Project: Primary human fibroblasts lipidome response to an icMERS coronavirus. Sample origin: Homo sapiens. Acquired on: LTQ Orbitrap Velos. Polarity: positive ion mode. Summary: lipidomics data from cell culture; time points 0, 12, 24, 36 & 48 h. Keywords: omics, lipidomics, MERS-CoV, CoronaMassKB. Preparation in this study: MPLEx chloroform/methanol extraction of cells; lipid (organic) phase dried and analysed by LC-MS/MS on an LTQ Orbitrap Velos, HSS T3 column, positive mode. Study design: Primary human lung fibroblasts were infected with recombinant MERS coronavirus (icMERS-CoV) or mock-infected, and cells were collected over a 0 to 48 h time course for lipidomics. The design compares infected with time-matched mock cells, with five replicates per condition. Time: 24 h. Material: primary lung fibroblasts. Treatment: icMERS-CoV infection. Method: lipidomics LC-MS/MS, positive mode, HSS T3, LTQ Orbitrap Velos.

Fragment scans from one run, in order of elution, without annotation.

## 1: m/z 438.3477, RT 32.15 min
421.3615/12
420.4421/11
393.3025/100
392.4057/14
391.6629/7
383.1602/3

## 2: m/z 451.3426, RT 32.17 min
434.3370/35
433.4131/100
422.1661/4
419.3842/5
415.4138/10
410.3545/8
409.3666/5
407.4346/6
406.3461/18
401.4452/4
395.3332/5
394.4231/5
393.3105/8
392.4047/17
391.3489/10
390.4749/4
377.0019/5
369.2540/5
353.3889/3
325.3154/5
309.2572/6
283.1369/4
263.2789/4
257.2908/3
249.2493/4
233.1971/3
225.1674/4
223.1442/10
222.0885/4
195.2290/4
183.0423/4
177.1920/5
169.0276/6
151.1374/6
149.0867/4
123.0646/4

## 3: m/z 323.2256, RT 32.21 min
323.2257/100
225.2211/1
123.1167/1
109.1014/1
95.0851/1

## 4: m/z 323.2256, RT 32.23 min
306.3004/5
305.3598/100
291.2676/3
288.2800/3
278.2177/3
268.2100/3
263.1797/13
253.2757/4
247.2167/3
239.3034/5
237.2046/4
235.2263/2
221.1135/10
212.0401/2
211.1928/5
209.1978/4
195.1468/5
193.2418/4
189.1346/4
181.1657/2
179.1937/8
178.1607/2
177.1780/3
169.0350/4
165.2142/2
155.0614/6
151.0131/4
137.1655/8
125.0960/3
123.1005/7
109.1228/5
99.0395/6
83.0845/5
71.0523/2

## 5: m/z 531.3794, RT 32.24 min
516.4047/2
513.4229/4
512.4210/7
475.2608/31
419.1982/100
363.1648/29
307.1095/6
293.2062/3
292.2023/20
269.0938/3
213.0317/5
164.9205/2
140.1051/3

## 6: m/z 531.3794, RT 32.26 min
514.4563/2
513.4751/4
475.2727/100
419.2552/12

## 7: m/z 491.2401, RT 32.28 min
491.2397/58
489.2242/34
487.2082/8
224.9789/100
223.9782/9
208.9838/4
207.9757/2

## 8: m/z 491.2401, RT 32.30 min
489.3791/19
487.8372/6
482.9678/14
474.4002/31
473.3793/100
459.3034/5
456.3027/6
455.4135/8
450.1081/4
448.9450/7
447.4999/4
446.3924/6
435.3928/4
434.4730/4
433.4444/25
431.3876/23
429.5170/4
415.3946/5
403.3547/6
392.2627/4
391.4635/6
390.2681/4
389.3052/7
378.8138/6
371.3386/5
363.2285/4
330.2026/6
329.2545/11
321.1653/3
285.2214/4
273.1211/5
211.2112/4
206.9588/5
165.0061/7
151.1723/6
123.0344/3

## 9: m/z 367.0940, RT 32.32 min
349.4300/55
339.9627/41
337.4070/5
331.4011/13
325.3198/3
311.3521/8
310.1693/5
309.0312/100
307.1887/20
297.3628/2
296.3700/2
282.3428/3
268.3252/10
255.3116/4
241.1768/2
213.1603/4
181.1771/5
167.1675/3
153.1302/2
149.1104/3
140.9992/2
137.0777/3
125.0937/2
123.0598/5
111.0547/4
95.1191/3

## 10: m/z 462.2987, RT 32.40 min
179.9953/2
179.0352/60
178.0273/100
163.0038/29
162.0087/98
148.9882/3
138.9925/14
137.0007/33
121.9776/2
120.9818/7

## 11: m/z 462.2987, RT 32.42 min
445.2699/23
444.5284/10
418.4745/2
405.3724/4
404.3389/3
319.1917/3
178.9356/15
177.9772/100
162.9208/5
161.9494/39
136.8815/19
120.8573/5

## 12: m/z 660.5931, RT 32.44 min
643.5685/5
642.5805/9
470.9458/2
391.3019/17
376.7953/3
279.1834/3
270.2775/100
